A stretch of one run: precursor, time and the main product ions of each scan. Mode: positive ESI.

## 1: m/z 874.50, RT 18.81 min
851.468 | 100
852.491 | 42
437.208 | 42
862.511 | 39
863.600 | 34
866.500 | 33
864.566 | 29
853.480 | 28
483.235 | 28
820.506 | 27
856.513 | 25
869.066 | 22
858.546 | 21
850.786 | 20
680.388 | 20
854.482 | 18
860.502 | 17
855.539 | 17
852.792 | 17
870.560 | 15
870.195 | 15
673.450 | 15

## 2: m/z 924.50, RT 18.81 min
918.613 | 100
912.382 | 77
904.523 | 63
904.621 | 63
922.606 | 61
905.518 | 59
910.225 | 58
796.321 | 57
907.265 | 54
906.552 | 52
922.016 | 50
900.793 | 50
882.223 | 49
922.520 | 45
921.646 | 43
692.357 | 43
908.270 | 43
907.104 | 43
901.549 | 41
911.240 | 40
920.554 | 39
821.323 | 37

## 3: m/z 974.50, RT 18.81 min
972.586 | 100
676.385 | 90
826.264 | 81
955.607 | 79
952.606 | 79
960.623 | 75
971.556 | 71
969.460 | 71
956.643 | 71
951.368 | 71
916.169 | 69
962.189 | 63
961.580 | 63
960.129 | 63
694.421 | 60
963.491 | 60
951.073 | 59
972.866 | 56
959.593 | 55
957.563 | 55
951.571 | 55
961.521 | 51

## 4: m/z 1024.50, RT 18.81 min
1011.406 | 100
1006.640 | 96
1020.544 | 93
1007.626 | 79
1018.721 | 72
1003.402 | 71
1018.591 | 65
1003.679 | 57
1020.304 | 57
1012.515 | 57
1009.434 | 57
1003.582 | 57
1004.210 | 57
1002.394 | 57
958.175 | 56
1022.701 | 50
1002.962 | 50
1000.629 | 50
1019.600 | 47
1014.650 | 47
1020.632 | 43
1015.007 | 43

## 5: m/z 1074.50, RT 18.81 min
1069.313 | 100
1065.579 | 91
1058.451 | 82
1061.007 | 74
1061.754 | 74
1065.746 | 66
796.520 | 61
112.895 | 60
1070.581 | 58
1064.414 | 58
1067.594 | 50
1063.734 | 50
1060.560 | 50
1053.555 | 50
1055.683 | 49
1052.473 | 49
1068.606 | 46
810.307 | 43
1063.554 | 41
1066.645 | 41
1061.532 | 41
1057.762 | 41

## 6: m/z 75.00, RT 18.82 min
59.049 | 100
69.044 | 15
53.001 | 11
60.080 | 10
61.029 | 8
72.081 | 8
70.063 | 7
53.035 | 7
60.044 | 6
55.055 | 6
51.022 | 6
58.065 | 6
56.049 | 5
58.872 | 4
50.014 | 4
58.031 | 3
65.038 | 3

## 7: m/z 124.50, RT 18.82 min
118.088 | 100
58.066 | 49
59.073 | 19
59.051 | 16
72.081 | 13
65.039 | 11
122.096 | 10
114.090 | 9
119.092 | 9
121.033 | 9
77.040 | 8
73.065 | 7
91.057 | 7
79.055 | 7
117.073 | 6
109.073 | 6
121.094 | 6
60.049 | 5
122.061 | 5
116.073 | 5
111.094 | 5
109.013 | 5

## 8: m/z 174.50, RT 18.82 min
158.154 | 100
149.023 | 53
105.031 | 29
135.045 | 28
107.049 | 27
77.039 | 22
163.077 | 22
73.065 | 20
162.106 | 19
157.104 | 18
163.039 | 18
163.126 | 18
161.093 | 18
129.071 | 17
133.064 | 16
171.147 | 16
159.077 | 16
121.029 | 15
135.109 | 15
91.053 | 13
169.082 | 13
117.073 | 13

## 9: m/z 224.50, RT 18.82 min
205.161 | 100
149.024 | 81
220.184 | 46
159.066 | 33
161.098 | 28
219.179 | 23
165.057 | 22
173.081 | 22
145.101 | 21
206.161 | 19
217.108 | 19
177.128 | 18
177.055 | 18
129.069 | 18
91.053 | 17
222.113 | 17
214.093 | 16
81.072 | 16
141.004 | 15
69.071 | 14
109.103 | 14
207.167 | 14

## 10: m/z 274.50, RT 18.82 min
149.023 | 100
150.025 | 11
256.299 | 11
205.085 | 7
270.314 | 5
161.096 | 5
95.086 | 4
57.070 | 4
201.048 | 4
253.216 | 3
81.070 | 3
121.029 | 3
109.101 | 3
251.198 | 3
119.084 | 2
151.110 | 2
259.202 | 2
255.178 | 2
235.172 | 2
121.099 | 2
67.056 | 2
133.100 | 2

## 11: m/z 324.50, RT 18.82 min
163.076 | 100
304.298 | 32
147.081 | 27
105.032 | 24
313.240 | 17
279.232 | 16
311.257 | 12
164.079 | 11
305.303 | 10
215.044 | 10
261.221 | 9
317.119 | 9
91.054 | 9
112.897 | 8
249.181 | 8
322.246 | 8
307.232 | 8
299.220 | 8
95.084 | 8
315.228 | 7
314.341 | 7
319.228 | 7

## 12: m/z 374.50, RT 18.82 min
163.075 | 100
299.163 | 50
199.072 | 38
164.078 | 18
365.137 | 13
329.250 | 13
105.032 | 12
149.023 | 11
347.257 | 10
300.166 | 8
343.156 | 7
257.073 | 7
355.290 | 6
101.095 | 6
57.069 | 6
365.274 | 6
305.248 | 6
143.010 | 5
301.254 | 4
351.192 | 4
366.144 | 4
349.295 | 4

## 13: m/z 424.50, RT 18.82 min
399.249 | 100
400.342 | 97
421.234 | 84
401.340 | 58
400.254 | 57
411.255 | 52
401.254 | 46
403.223 | 37
419.247 | 32
299.161 | 30
199.074 | 28
409.302 | 27
391.290 | 27
377.308 | 27
421.324 | 25
197.081 | 24
300.163 | 22
405.286 | 22
85.028 | 21
408.295 | 20
413.258 | 20
393.294 | 20

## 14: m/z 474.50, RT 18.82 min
467.260 | 100
457.196 | 88
241.070 | 67
445.328 | 66
461.327 | 62
447.341 | 61
371.211 | 61
445.117 | 60
341.018 | 59
459.312 | 55
297.136 | 52
463.340 | 51
417.309 | 49
468.267 | 41
429.087 | 40
465.272 | 40
419.318 | 40
457.303 | 39
223.059 | 38
443.318 | 36
437.325 | 35
427.324 | 34

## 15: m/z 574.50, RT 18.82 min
569.327 | 100
571.338 | 85
553.341 | 53
570.330 | 45
559.383 | 40
555.355 | 40
565.349 | 34
561.328 | 33
564.407 | 33
563.333 | 29
572.348 | 27
551.398 | 25
566.472 | 24
559.475 | 24
515.371 | 24
558.257 | 23
157.122 | 23
554.353 | 22
557.369 | 21
567.364 | 21
558.370 | 21
535.395 | 20

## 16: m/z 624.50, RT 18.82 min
610.185 | 100
619.384 | 93
620.428 | 75
611.188 | 64
355.067 | 57
612.177 | 47
607.353 | 41
621.379 | 32
341.305 | 31
609.332 | 31
356.070 | 21
605.338 | 21
617.397 | 21
613.429 | 19
615.439 | 19
616.178 | 19
613.194 | 18
603.409 | 17
600.438 | 17
606.382 | 16
281.048 | 15
611.328 | 15

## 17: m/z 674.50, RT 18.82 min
184.072 | 100
655.320 | 72
665.432 | 48
664.458 | 48
659.415 | 45
657.362 | 43
666.416 | 42
658.373 | 40
429.086 | 34
652.423 | 34
663.428 | 33
669.309 | 33
661.325 | 33
653.425 | 32
341.020 | 31
651.258 | 31
661.398 | 29
577.356 | 29
672.440 | 29
616.177 | 28
660.360 | 27
656.384 | 27

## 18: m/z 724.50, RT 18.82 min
184.071 | 100
703.578 | 75
704.572 | 52
717.553 | 42
719.394 | 41
708.487 | 38
718.546 | 24
703.371 | 24
227.200 | 23
381.107 | 20
716.528 | 18
721.421 | 18
720.417 | 17
437.206 | 17
705.561 | 16
710.441 | 16
707.388 | 16
709.479 | 14
714.345 | 14
722.434 | 14
705.324 | 14
706.426 | 14

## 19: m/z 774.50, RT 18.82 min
758.567 | 100
184.072 | 49
759.571 | 45
760.574 | 20
756.544 | 12
763.412 | 7
437.209 | 5
757.552 | 5
737.454 | 5
770.524 | 5
760.224 | 5
185.073 | 5
758.224 | 5
759.217 | 4
761.575 | 4
762.391 | 4
761.222 | 4
752.509 | 3
769.529 | 3
755.502 | 3
767.557 | 3
768.482 | 3

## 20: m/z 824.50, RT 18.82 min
806.565 | 100
820.522 | 73
437.206 | 49
807.436 | 46
807.563 | 43
808.579 | 39
821.518 | 29
184.073 | 29
822.528 | 23
421.234 | 20
804.556 | 20
399.251 | 15
818.501 | 15
761.465 | 15
808.476 | 14
809.582 | 11
809.439 | 11
438.216 | 11
803.644 | 11
816.611 | 10
802.514 | 10
812.590 | 10

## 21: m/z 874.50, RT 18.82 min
851.470 | 100
852.503 | 70
864.594 | 47
866.517 | 44
863.587 | 40
853.463 | 40
868.581 | 38
437.214 | 34
862.593 | 34
855.597 | 32
850.529 | 27
676.439 | 26
862.978 | 25
865.526 | 25
854.614 | 23
852.784 | 23
600.484 | 23
867.587 | 22
858.321 | 22
855.492 | 22
869.475 | 21
604.479 | 19

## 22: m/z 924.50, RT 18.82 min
905.458 | 100
918.602 | 99
914.939 | 87
915.529 | 61
903.500 | 61
922.635 | 59
909.258 | 59
913.474 | 55
908.252 | 54
922.024 | 53
908.489 | 48
906.961 | 48
911.582 | 48
909.521 | 48
907.547 | 46
812.287 | 45
900.573 | 44
902.554 | 43
810.304 | 41
906.546 | 39
674.418 | 38
600.487 | 35

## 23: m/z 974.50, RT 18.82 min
954.590 | 100
962.161 | 89
960.566 | 77
957.653 | 74
956.162 | 68
955.527 | 65
965.580 | 65
902.178 | 63
966.260 | 59
952.613 | 59
918.171 | 58
546.500 | 53
954.167 | 53
958.529 | 53
963.546 | 53
958.922 | 53
953.366 | 53
957.524 | 50
616.182 | 48
966.704 | 48
969.513 | 47
959.949 | 47

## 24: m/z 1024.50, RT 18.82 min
1006.748 | 100
1015.584 | 61
1005.554 | 56
1007.418 | 56
1010.716 | 53
1008.526 | 50
1021.476 | 45
1016.625 | 45
1004.773 | 44
1022.611 | 39
1012.093 | 34
1009.410 | 34
1005.474 | 33
984.431 | 33
543.256 | 29
1021.700 | 28
1014.472 | 28
1012.332 | 28
1009.602 | 28
1004.556 | 28
1001.564 | 28
1022.807 | 25

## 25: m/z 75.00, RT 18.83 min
59.047 | 100
53.001 | 23
69.044 | 15
60.043 | 9
60.080 | 7
51.021 | 7
53.037 | 7
71.047 | 6
70.066 | 5
72.080 | 4
50.015 | 3
61.039 | 3
61.026 | 3
72.044 | 2

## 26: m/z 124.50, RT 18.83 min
118.088 | 100
58.065 | 60
59.050 | 37
65.039 | 27
121.029 | 17
59.072 | 17
122.095 | 16
72.082 | 16
80.047 | 14
119.091 | 14
73.066 | 13
79.055 | 11
116.068 | 11
108.082 | 10
92.052 | 9
93.065 | 9
91.057 | 9
67.052 | 9
114.093 | 8
107.074 | 8
77.039 | 7
121.074 | 7

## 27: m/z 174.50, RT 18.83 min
158.155 | 100
149.024 | 34
135.043 | 31
105.069 | 23
162.109 | 20
105.034 | 17
152.142 | 14
135.102 | 14
77.039 | 14
161.099 | 14
171.149 | 13
163.078 | 12
170.096 | 11
150.024 | 11
151.107 | 11
159.157 | 10
93.068 | 10
107.049 | 10
153.090 | 10
131.089 | 10
133.063 | 9
156.085 | 9

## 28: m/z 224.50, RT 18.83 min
205.159 | 100
149.025 | 82
159.066 | 43
220.184 | 32
207.166 | 31
206.165 | 22
73.065 | 22
91.052 | 21
217.105 | 20
77.036 | 20
95.085 | 19
211.109 | 17
147.120 | 17
145.098 | 17
129.066 | 16
161.097 | 16
105.070 | 15
133.095 | 15
141.002 | 15
93.069 | 15
193.155 | 14
219.176 | 14

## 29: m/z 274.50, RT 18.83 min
149.021 | 100
256.297 | 13
150.024 | 10
205.084 | 10
270.279 | 5
201.044 | 5
270.314 | 4
121.026 | 4
261.114 | 4
161.095 | 4
151.112 | 3
253.214 | 3
221.114 | 3
57.069 | 3
235.201 | 3
206.087 | 2
257.303 | 2
263.237 | 2
269.207 | 2
256.165 | 2
253.123 | 2
268.225 | 2

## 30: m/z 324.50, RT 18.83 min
163.076 | 100
304.300 | 38
147.082 | 25
105.033 | 20
313.240 | 20
91.052 | 14
279.232 | 14
112.894 | 13
317.113 | 12
319.224 | 11
307.236 | 11
164.078 | 10
119.086 | 9
240.270 | 8
305.301 | 8
309.238 | 8
267.237 | 8
297.244 | 8
314.244 | 8
123.118 | 7
131.084 | 7
321.237 | 7

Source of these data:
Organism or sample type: Homo sapiens
Acquired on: TripleTOF 5600+
Study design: Serum metabolomics of patients with non-alcoholic steatohepatitis (NASH) and patients with hepatocellular carcinoma arising on a NASH background (NASH-HCC). The study looks for metabolites and pathways that separate the two groups.
Clinical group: NASH with hepatocellular carcinoma
Method: SWATH positive mode
Material: serum
Data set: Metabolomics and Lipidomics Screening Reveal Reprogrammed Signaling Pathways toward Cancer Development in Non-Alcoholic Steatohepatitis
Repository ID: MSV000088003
